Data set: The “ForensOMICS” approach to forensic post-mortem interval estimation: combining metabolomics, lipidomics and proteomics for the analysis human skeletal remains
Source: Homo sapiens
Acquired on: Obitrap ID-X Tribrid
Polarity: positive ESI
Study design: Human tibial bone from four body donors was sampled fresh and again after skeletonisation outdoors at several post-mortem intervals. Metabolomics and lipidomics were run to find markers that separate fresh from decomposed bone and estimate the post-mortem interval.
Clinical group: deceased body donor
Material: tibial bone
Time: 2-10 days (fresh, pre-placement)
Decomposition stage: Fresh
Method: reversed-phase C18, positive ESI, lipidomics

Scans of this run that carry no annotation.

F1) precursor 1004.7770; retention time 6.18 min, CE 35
over 40%: [1004.768]
10 to 40%: [107.086 / 109.065 / 109.101 / 119.086 / 121.101 / 131.086 / 277.217 / 289.181 / 293.212 / 339.290 / 493.392 / 599.505 / 615.500 / 617.513 / 629.478 / 659.456 / 923.694]

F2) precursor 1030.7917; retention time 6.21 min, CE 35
over 40%: [277.217 / 1030.780]
10 to 40%: [105.070 / 107.847 / 118.951 / 119.086 / 191.093 / 227.113 / 252.800 / 268.136 / 344.116 / 451.799 / 502.075 / 506.833 / 635.792 / 637.745 / 648.737 / 831.762]

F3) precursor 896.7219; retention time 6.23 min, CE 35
over 40%: [93.070 / 95.049 / 95.086 / 109.102 / 119.086 / 121.102 / 129.046 / 135.117 / 172.010 / 277.218 / 326.322 / 591.505 / 601.521 / 878.685]
10 to 40%: [94.001 / 96.074 / 121.906]

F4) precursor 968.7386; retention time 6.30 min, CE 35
over 40%: [968.726]
up to 10%: [107.086 / 109.101 / 119.086 / 121.101 / 131.086 / 135.117 / 151.112 / 159.117 / 261.222 / 275.201 / 277.216 / 313.274 / 467.374 / 573.489 / 575.504 / 589.486 / 686.468]

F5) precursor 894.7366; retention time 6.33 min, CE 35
over 40%: [95.086 / 107.086 / 109.101 / 121.101 / 133.101 / 135.117 / 261.221 / 277.218 / 489.359 / 493.393 / 545.459 / 563.467 / 589.484 / 617.519 / 823.680 / 841.689 / 876.719 / 894.727]

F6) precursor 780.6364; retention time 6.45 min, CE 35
over 40%: [184.074]
up to 10%: [86.097 / 125.000 / 213.113 / 279.233 / 467.375 / 491.338 / 509.349 / 591.500 / 747.581]

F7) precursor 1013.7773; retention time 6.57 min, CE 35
over 40%: [109.101 / 121.102 / 147.117 / 149.096 / 151.112 / 277.217 / 278.221 / 290.985 / 590.489 / 599.688 / 673.506 / 746.269 / 870.736 / 913.273 / 919.999]

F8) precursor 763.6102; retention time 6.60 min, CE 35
over 40%: [95.086 / 135.117 / 227.129 / 228.131 / 293.211 / 465.324 / 467.376 / 483.371 / 484.372 / 490.361 / 491.339 / 507.370 / 508.374 / 521.385 / 536.545 / 575.503 / 576.506 / 746.603]

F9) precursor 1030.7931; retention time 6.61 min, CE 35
over 40%: [1030.786]
10 to 40%: [109.101 / 111.092 / 124.867 / 135.135 / 175.148 / 177.808 / 178.001 / 254.860 / 313.275 / 319.063 / 331.276 / 336.169 / 339.292 / 392.475 / 681.276 / 762.391 / 1012.785]

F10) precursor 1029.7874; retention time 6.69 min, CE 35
over 40%: [1029.783]
up to 10%: [109.101 / 111.092 / 127.836 / 157.187 / 180.809 / 236.185 / 241.198 / 277.217 / 339.291 / 381.852 / 414.789 / 527.228 / 528.259 / 597.306 / 639.688 / 747.536 / 796.926]

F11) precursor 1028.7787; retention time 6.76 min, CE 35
over 40%: [1028.784]
up to 10%: [107.086 / 109.101 / 119.086 / 121.101 / 133.101 / 135.117 / 173.133 / 259.169 / 343.230 / 363.860 / 408.803 / 599.506 / 615.501 / 716.553 / 746.528 / 776.069 / 1020.414]

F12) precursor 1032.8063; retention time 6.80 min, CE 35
over 40%: [109.101 / 122.910 / 207.834 / 277.218 / 291.215 / 530.508 / 617.515 / 693.907 / 707.562 / 951.731 / 1032.807]
10 to 40%: [102.900 / 111.092 / 119.085 / 145.101 / 184.956]
